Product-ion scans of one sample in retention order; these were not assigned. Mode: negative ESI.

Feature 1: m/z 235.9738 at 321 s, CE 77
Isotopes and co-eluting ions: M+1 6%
59.0139 = 999
107.3876 = 84
147.1666 = 96

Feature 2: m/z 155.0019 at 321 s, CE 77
41.0665 = 911
41.9344 = 848
48.8599 = 859
49.9435 = 999
54.1897 = 884
69.2726 = 865
99.4107 = 932
100.5782 = 990
132.1934 = 838

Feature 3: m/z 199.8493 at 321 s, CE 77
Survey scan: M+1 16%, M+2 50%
48.4364 = 38
56.7295 = 46
61.9885 = 999
80.6698 = 43
108.6220 = 36
144.0160 = 37
181.7302 = 41

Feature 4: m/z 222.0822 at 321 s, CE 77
52.3700 = 85
54.6169 = 85
61.9884 = 999
120.8139 = 105
123.9022 = 202
156.2148 = 88

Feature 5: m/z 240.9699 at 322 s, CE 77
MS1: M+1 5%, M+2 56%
59.0138 = 999
97.0112 = 101
176.1134 = 128

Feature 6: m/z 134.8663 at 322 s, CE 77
134.8656 = 999
134.8939 = 111
135.0327 = 22

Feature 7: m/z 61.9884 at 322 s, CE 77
45.9935 = 67
61.9885 = 999

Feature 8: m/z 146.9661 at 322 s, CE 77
45.9935 = 42
61.9885 = 999

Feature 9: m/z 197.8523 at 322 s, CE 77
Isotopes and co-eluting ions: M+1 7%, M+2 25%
45.9936 = 45
56.1659 = 28
61.0983 = 26
61.9884 = 999
72.1476 = 30
92.1350 = 32
98.9744 = 26
130.6996 = 27
134.4759 = 28
156.4618 = 28

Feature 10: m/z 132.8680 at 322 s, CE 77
41.1368 = 23
47.6474 = 24
48.9517 = 26
49.1059 = 23
132.8680 = 999

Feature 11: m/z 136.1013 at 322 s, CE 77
53.4167 = 61
57.7565 = 56
103.9862 = 61
111.2798 = 52
136.1010 = 999

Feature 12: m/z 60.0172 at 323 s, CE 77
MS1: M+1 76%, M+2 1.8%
59.0139 = 6
60.0173 = 999

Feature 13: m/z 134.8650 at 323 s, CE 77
40.7340 = 21
134.8656 = 999

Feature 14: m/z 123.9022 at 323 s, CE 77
53.6314 = 84
123.9021 = 999

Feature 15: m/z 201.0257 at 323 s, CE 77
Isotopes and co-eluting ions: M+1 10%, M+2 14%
59.0139 = 999
61.9886 = 34
157.0358 = 59
201.0257 = 74

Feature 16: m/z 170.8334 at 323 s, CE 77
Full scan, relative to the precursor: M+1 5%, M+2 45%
44.2830 = 76
49.2347 = 77
52.3354 = 77
61.4944 = 87
74.8285 = 76
77.2838 = 80
163.0484 = 85
170.8336 = 999

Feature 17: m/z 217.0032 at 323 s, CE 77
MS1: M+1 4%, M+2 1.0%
59.0139 = 999
174.9928 = 277
196.8779 = 22
217.0038 = 89

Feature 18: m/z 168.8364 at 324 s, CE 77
66.1420 = 110
120.6442 = 117
168.8366 = 999

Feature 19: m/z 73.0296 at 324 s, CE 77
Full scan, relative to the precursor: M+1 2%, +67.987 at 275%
52.4122 = 39
73.0296 = 999

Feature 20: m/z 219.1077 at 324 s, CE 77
56.9143 = 59
59.0140 = 87
105.9765 = 48
137.1048 = 999

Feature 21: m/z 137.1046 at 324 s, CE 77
90.0957 = 7
137.1047 = 999

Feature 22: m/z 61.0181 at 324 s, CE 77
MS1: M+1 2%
61.0181 = 999

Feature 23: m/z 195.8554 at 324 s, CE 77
46.6817 = 26
61.9884 = 999
63.9997 = 27
113.5165 = 28
122.7370 = 26
130.4824 = 30

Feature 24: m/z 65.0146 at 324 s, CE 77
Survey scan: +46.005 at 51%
47.9975 = 37
65.0146 = 999

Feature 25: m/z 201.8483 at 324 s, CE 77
59.0139 = 999
61.9884 = 909
139.1316 = 89
156.1197 = 82

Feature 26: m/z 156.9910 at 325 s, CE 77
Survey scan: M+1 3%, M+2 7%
59.0139 = 999

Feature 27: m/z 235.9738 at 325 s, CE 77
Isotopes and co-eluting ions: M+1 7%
59.0139 = 999
63.1075 = 74
63.9279 = 101
65.1923 = 69
90.6824 = 77
92.3690 = 84
110.3892 = 74
129.7171 = 97
192.1160 = 98

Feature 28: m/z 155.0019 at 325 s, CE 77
44.0825 = 759
70.0657 = 999
104.6778 = 735

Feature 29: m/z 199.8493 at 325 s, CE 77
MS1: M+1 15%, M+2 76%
45.6136 = 30
45.9252 = 36
45.9935 = 48
47.6000 = 30
61.9884 = 999
83.2471 = 27
87.7389 = 32
99.5670 = 29
110.6683 = 31
126.4600 = 31

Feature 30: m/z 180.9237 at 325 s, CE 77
55.8936 = 212
58.1394 = 212
72.0507 = 232
83.0254 = 999
157.5009 = 201

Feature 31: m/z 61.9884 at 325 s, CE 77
45.9935 = 65
61.9884 = 999

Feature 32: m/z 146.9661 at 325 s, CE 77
45.9935 = 44
61.9885 = 999

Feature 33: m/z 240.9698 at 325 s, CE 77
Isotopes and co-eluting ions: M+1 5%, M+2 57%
59.0140 = 999
71.0794 = 105
175.2187 = 116

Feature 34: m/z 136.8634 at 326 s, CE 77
46.0016 = 92
90.0960 = 102
136.8630 = 999

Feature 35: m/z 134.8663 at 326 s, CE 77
91.9494 = 28
134.8656 = 999

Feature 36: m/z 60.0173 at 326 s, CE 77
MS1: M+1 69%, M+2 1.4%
60.0173 = 999

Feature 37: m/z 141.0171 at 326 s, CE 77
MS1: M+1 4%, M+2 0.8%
59.0139 = 999

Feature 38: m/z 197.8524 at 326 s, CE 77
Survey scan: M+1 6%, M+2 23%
45.9936 = 42
55.9263 = 24
61.9884 = 999
109.0786 = 24

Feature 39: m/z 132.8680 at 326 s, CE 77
48.0251 = 22
51.0591 = 22
57.5075 = 27
90.6160 = 23
132.8681 = 999

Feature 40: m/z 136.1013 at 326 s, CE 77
43.2565 = 61
69.7463 = 60
73.3614 = 59
79.4236 = 65
136.1013 = 999

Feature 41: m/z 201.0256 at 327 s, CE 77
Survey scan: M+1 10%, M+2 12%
59.0139 = 999
61.9886 = 21
157.0361 = 65
201.0256 = 96

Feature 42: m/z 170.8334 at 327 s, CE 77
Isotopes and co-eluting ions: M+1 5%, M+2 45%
46.1040 = 65
49.1302 = 70
51.7130 = 55
66.3902 = 66
90.1685 = 55
170.8337 = 999

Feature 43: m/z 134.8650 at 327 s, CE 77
50.0881 = 23
78.7472 = 30
84.3602 = 27
120.9573 = 28
134.8656 = 999

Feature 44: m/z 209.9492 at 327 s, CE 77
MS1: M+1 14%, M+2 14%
55.1165 = 101
61.9885 = 999
87.5155 = 104
109.1513 = 104
209.9498 = 138

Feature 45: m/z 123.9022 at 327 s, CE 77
61.6047 = 88
90.9149 = 77
101.7914 = 82
115.1728 = 77
123.9023 = 999

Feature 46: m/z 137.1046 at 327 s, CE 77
90.0957 = 5
137.1048 = 999

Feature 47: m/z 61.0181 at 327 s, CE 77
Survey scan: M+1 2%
57.0189 = 6
61.0182 = 999

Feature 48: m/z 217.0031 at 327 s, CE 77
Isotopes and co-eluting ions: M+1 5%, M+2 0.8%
59.0139 = 999
147.0583 = 27
174.9927 = 282
197.2339 = 25
217.0038 = 88

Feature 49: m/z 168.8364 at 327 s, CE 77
43.5946 = 112
46.7165 = 90
50.4030 = 88
52.0899 = 92
64.6654 = 86
67.9232 = 104
87.5997 = 105
168.8364 = 999

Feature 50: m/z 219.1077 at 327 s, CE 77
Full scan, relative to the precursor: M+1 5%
49.8401 = 58
55.5692 = 60
59.0139 = 71
130.9004 = 53
137.1046 = 999

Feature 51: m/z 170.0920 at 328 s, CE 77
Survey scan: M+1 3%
72.0092 = 404
97.0758 = 47
153.0654 = 999
170.0922 = 610

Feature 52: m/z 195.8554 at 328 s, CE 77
61.9885 = 999
65.7766 = 29
195.8550 = 28

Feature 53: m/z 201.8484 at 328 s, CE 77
57.5392 = 79
59.0139 = 999
59.6600 = 83
60.0172 = 119
61.9885 = 879
94.2988 = 89
95.4250 = 105
135.7138 = 91
193.3686 = 97

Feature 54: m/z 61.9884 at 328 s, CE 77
45.9935 = 68
61.9885 = 999

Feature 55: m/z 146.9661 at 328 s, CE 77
45.9935 = 35
61.9885 = 999

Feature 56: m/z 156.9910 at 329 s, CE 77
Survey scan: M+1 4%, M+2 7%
56.8953 = 62
59.0139 = 999
94.9752 = 63
112.9224 = 74

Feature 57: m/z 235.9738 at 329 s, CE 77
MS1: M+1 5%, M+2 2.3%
59.0139 = 999
73.8870 = 83
131.8591 = 113
192.1158 = 97

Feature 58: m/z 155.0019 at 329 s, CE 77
83.3855 = 999
135.8804 = 976

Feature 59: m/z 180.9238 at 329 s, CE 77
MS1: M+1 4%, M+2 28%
83.0250 = 999
144.0723 = 171

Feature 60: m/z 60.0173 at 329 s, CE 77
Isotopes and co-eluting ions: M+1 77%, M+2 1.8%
60.0173 = 999

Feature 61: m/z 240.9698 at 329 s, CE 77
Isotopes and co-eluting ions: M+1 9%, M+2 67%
59.0139 = 999
71.9621 = 110
75.5754 = 118
97.0705 = 121
103.4583 = 98
105.5487 = 109

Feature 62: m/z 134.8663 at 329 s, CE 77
99.9256 = 30
101.9580 = 18
134.8656 = 999

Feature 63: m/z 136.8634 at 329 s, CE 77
46.0016 = 93
88.0802 = 97
90.0959 = 152
136.8629 = 999

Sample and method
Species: Escherichia coli
MS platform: Thermo Orbitrap Exploris 240
Treatment: untreated growth control
Time: 2 h
Strain: clinical isolate
Material: bacterial cell pellet
Run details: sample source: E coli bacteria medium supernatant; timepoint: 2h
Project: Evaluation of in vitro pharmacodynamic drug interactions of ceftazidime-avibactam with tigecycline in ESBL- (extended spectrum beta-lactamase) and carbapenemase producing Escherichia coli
